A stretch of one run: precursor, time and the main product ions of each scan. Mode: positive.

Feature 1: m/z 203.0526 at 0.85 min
LARGE	84.960, 113.963, 118.942, 136.951, 141.959, 145.066, 159.968, 166.049, 178.996, 203.054
SMALL	85.026, 88.932, 97.968, 100.925, 114.951, 116.969, 124.036, 127.997, 130.944, 131.966, 132.966, 133.067, 138.950, 142.976, 146.988, 156.955, 159.946, 161.015, 163.028, 165.033, 167.113, 176.986, 180.002, 184.929, 184.965, 188.068

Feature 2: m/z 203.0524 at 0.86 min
LARGE	97.968, 100.931, 113.969, 118.943, 141.958, 145.067, 159.970, 179.978, 203.053
SMALL	86.097, 88.934, 112.957, 113.133, 113.951, 117.976, 124.038, 131.953, 132.023, 136.945, 141.863, 142.056, 143.033, 145.020, 146.064, 160.967, 160.985, 161.041, 162.007, 163.003, 163.025, 167.143, 169.085, 174.985, 178.947, 180.229, 200.067

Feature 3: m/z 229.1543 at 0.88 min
LARGE	84.960, 229.158
SMALL	82.942, 109.067, 113.964, 129.053, 141.958, 144.962, 158.973, 159.000, 159.969, 168.973, 179.018, 182.910, 183.018, 186.979, 188.975, 195.908, 204.023, 207.017

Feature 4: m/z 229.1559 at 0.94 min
LARGE	128.952, 142.085, 229.156
SMALL	118.953, 124.072, 124.949, 125.111, 130.922, 141.956, 142.960, 144.982, 145.957, 146.961, 161.015, 186.994, 189.000

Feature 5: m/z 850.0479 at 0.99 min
LARGE	808.006, 809.006
SMALL	91.945, 127.989, 149.950, 183.950, 188.070, 189.901, 210.049, 226.917, 234.977, 245.936, 299.922, 310.820, 312.948, 341.926, 374.005, 418.052, 437.434, 451.954, 469.960, 523.945, 536.217, 543.984, 583.968, 590.044, 653.428, 664.936, 665.948, 675.992, 700.885, 796.146, 807.864, 807.906, 809.965, 810.032

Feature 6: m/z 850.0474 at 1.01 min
LARGE	808.001, 850.052
SMALL	126.986, 159.024, 175.994, 185.949, 203.051, 210.044, 227.931, 232.962, 245.939, 247.908, 259.948, 263.084, 281.075, 297.914, 303.064, 311.965, 400.886, 449.961, 500.994, 518.931, 543.980, 557.037, 563.954, 583.970, 594.078, 639.951, 675.979, 684.152, 693.990, 737.923, 790.387, 809.021, 810.014, 813.280

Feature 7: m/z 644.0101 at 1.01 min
LARGE	210.046, 296.935, 340.191, 359.925, 644.007
SMALL	144.026, 182.081, 208.861, 235.990, 259.014, 284.980, 302.074, 313.076, 333.955, 465.002, 466.973, 473.057, 509.962, 541.908, 565.179, 641.004

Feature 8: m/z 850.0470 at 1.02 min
LARGE	808.003, 809.009, 850.055
SMALL	80.947, 129.940, 173.993, 175.985, 185.946, 203.058, 210.923, 227.925, 248.915, 281.047, 287.990, 295.985, 299.924, 318.914, 319.938, 327.978, 357.939, 359.952, 383.946, 419.982, 427.074, 538.945, 560.143, 580.772, 594.876, 655.966, 675.975, 676.693, 693.985, 771.353, 807.841, 808.207, 809.997

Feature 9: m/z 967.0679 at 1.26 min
LARGE	677.987, 790.007, 922.011, 923.000
SMALL	185.943, 244.939, 248.912, 287.982, 291.944, 319.932, 327.957, 371.986, 385.909, 394.691, 412.863, 428.899, 433.905, 440.900, 500.906, 503.105, 512.657, 554.933, 582.761, 593.986, 616.349, 638.878, 657.966, 678.979, 679.795, 701.492, 712.471, 733.890, 881.986, 921.702, 921.916, 924.049

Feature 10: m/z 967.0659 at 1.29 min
LARGE	321.928, 922.014, 923.031
SMALL	172.954, 175.989, 203.046, 207.950, 229.917, 247.931, 248.911, 263.064, 344.932, 350.113, 355.723, 429.071, 438.840, 441.991, 453.964, 463.834, 499.922, 503.843, 523.956, 539.904, 595.986, 599.271, 677.971, 693.790, 699.934, 709.011, 764.835, 768.830, 769.837, 789.987, 820.458, 921.929, 924.993

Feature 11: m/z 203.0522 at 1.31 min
LARGE	84.959, 97.065, 118.940, 145.067, 159.962, 163.026, 179.020, 193.038, 203.051
SMALL	97.966, 113.969, 114.111, 127.965, 132.975, 133.033, 133.980, 136.953, 146.069, 157.084, 157.961, 165.897, 176.952, 177.001, 178.976, 178.997, 193.991

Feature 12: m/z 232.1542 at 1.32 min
LARGE	85.028, 125.985, 155.018, 162.012, 217.108, 232.157
SMALL	100.076, 104.015, 113.961, 117.938, 129.991, 132.892, 136.901, 144.958, 147.030, 157.961, 161.033, 162.970, 163.027, 175.060, 186.056, 186.077, 189.007, 191.969, 193.008, 195.025, 221.034

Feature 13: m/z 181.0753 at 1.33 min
LARGE	97.971, 112.952, 113.964, 138.068, 141.958, 159.969, 162.980
SMALL	89.059, 92.037, 95.972, 111.967, 116.868, 121.032, 134.929, 139.982, 145.012, 156.136, 157.975, 158.977, 177.976

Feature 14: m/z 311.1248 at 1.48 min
LARGE	102.036, 110.072, 119.047, 136.038, 136.077, 165.058, 182.081, 183.078, 203.025, 228.084, 269.082, 309.134, 311.129
SMALL	83.970, 121.074, 130.051, 134.927, 141.959, 142.981, 147.044, 150.975, 154.055, 164.919, 166.938, 173.011, 181.089, 211.102, 212.039, 226.013, 231.035, 242.024, 248.094, 272.100, 276.129, 292.120, 294.097

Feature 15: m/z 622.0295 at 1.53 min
LARGE	188.071, 205.096, 540.009, 622.030
SMALL	205.050, 207.951, 216.868, 226.980, 227.078, 227.932, 228.911, 229.916, 243.943, 244.927, 246.924, 248.922, 248.979, 266.940, 267.944, 269.934, 270.943, 274.933, 287.951, 289.941, 290.924, 323.019, 331.956, 351.975, 353.960, 407.148, 413.970, 414.956, 440.936, 447.134, 477.993, 558.023

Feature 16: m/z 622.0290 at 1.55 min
LARGE	188.071, 205.097, 622.029
SMALL	113.967, 146.063, 189.070, 204.970, 206.100, 210.917, 212.914, 226.121, 226.917, 227.081, 227.929, 228.910, 242.030, 245.934, 247.939, 261.059, 267.945, 269.935, 289.939, 290.005, 290.926, 331.951, 333.946, 351.966, 352.942, 373.969, 391.972, 395.970, 447.132, 455.983, 540.007, 541.004, 558.021

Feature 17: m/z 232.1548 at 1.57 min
LARGE	84.960, 144.958, 173.083, 232.155
SMALL	83.889, 84.040, 85.027, 86.094, 87.099, 99.041, 101.006, 114.089, 114.936, 131.070, 137.056, 142.980, 144.046, 149.101, 149.937, 168.944, 175.071, 179.056, 179.115, 188.078, 189.987, 208.998, 215.000, 215.090, 223.047, 230.120

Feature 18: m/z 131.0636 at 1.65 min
LARGE	86.095, 131.064
SMALL	78.031, 84.081, 86.020, 100.021, 106.952, 106.994, 108.960, 113.961, 128.050

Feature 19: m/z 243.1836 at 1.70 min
LARGE	102.093, 185.984, 199.081, 243.185
SMALL	84.083, 85.029, 86.095, 103.093, 113.979, 115.067, 116.901, 123.116, 128.109, 140.082, 141.958, 156.979, 172.072, 175.038, 175.082, 177.976, 185.081, 188.071, 193.134, 198.116, 199.047, 201.047, 201.985, 202.107, 205.969, 215.137, 218.992, 225.002, 225.114, 228.143, 237.045, 241.034

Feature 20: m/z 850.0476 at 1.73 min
LARGE	807.996, 809.023, 850.050
SMALL	121.027, 175.985, 176.993, 183.031, 200.958, 210.928, 227.923, 228.908, 230.922, 233.976, 239.087, 246.925, 263.083, 269.939, 271.933, 280.956, 297.971, 299.924, 389.059, 423.758, 429.950, 431.965, 543.964, 545.965, 558.021, 642.962, 675.988, 676.071, 676.553, 676.987, 729.289, 807.826, 825.824

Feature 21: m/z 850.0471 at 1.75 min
LARGE	808.003, 809.005
SMALL	164.962, 171.996, 175.990, 208.066, 227.017, 227.918, 228.919, 236.960, 245.929, 246.908, 285.181, 292.930, 304.927, 305.015, 328.956, 340.831, 409.068, 411.937, 421.981, 451.945, 464.185, 471.968, 536.089, 541.718, 555.044, 565.840, 592.441, 602.035, 636.984, 674.078, 675.985, 677.540, 696.001, 806.623

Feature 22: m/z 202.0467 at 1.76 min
LARGE	145.063, 145.131, 159.153, 190.001, 202.051
SMALL	113.053, 113.965, 114.934, 122.849, 122.891, 123.110, 124.965, 129.024, 136.943, 138.051, 141.961, 142.121, 145.042, 159.971, 160.068, 161.996, 167.104, 169.089, 175.976, 178.085, 190.113

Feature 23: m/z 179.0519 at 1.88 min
LARGE	83.974, 105.039, 116.001, 120.082, 121.061, 126.028, 129.949, 144.036, 151.124, 155.028, 156.054, 169.034, 175.986, 176.058
SMALL	120.945, 124.006, 165.993, 177.067

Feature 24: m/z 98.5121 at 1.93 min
LARGE	77.997, 87.004, 88.044, 96.009

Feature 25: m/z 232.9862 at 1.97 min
LARGE	232.985
SMALL	84.960, 103.055, 121.101, 125.984, 135.083, 137.058, 153.032, 155.107, 157.088, 157.992, 170.941, 174.135, 190.970, 192.973, 204.005, 214.043, 215.127, 215.166

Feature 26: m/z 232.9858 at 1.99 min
LARGE	153.028, 232.987
SMALL	102.947, 125.989, 152.994, 154.031, 170.029, 205.099, 209.955

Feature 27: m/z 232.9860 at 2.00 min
LARGE	125.941, 153.028, 232.988
SMALL	85.030, 109.062, 133.099, 154.034, 157.047, 163.938, 175.074, 180.081, 186.971, 188.091

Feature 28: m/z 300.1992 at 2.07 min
LARGE	193.140, 250.142, 300.198
SMALL	86.091, 104.108, 123.115, 131.048, 143.097, 145.180, 157.992, 159.064, 167.018, 168.950, 171.034, 174.956, 179.073, 184.943, 194.996, 202.106, 210.970, 216.119, 221.119, 229.215, 236.986, 239.147, 248.085, 251.157, 254.128, 259.085, 270.095, 284.040

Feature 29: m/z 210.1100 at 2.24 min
LARGE	210.111
SMALL	84.958, 92.882, 103.073, 114.964, 122.076, 124.999, 133.018, 154.066, 155.157, 161.012, 163.114, 168.978, 174.989, 176.986, 179.058, 183.152, 194.000, 201.128, 203.003

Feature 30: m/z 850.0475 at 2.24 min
LARGE	807.995, 808.998, 850.052
SMALL	111.973, 149.948, 166.060, 183.966, 203.964, 210.917, 212.913, 218.043, 225.928, 227.922, 228.908, 230.926, 237.974, 245.943, 254.949, 285.941, 319.928, 349.989, 351.980, 353.005, 366.927, 371.011, 483.874, 489.001, 489.060, 543.955, 553.010, 563.968, 580.999, 583.982, 675.977, 801.751, 807.087

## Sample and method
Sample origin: Homo sapiens
Mass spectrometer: maXis 4G
Preparation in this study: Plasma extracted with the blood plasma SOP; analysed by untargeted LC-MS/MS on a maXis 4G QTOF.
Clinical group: liver cirrhosis
Material: blood plasma
Study: Nobel twin study blood plasma
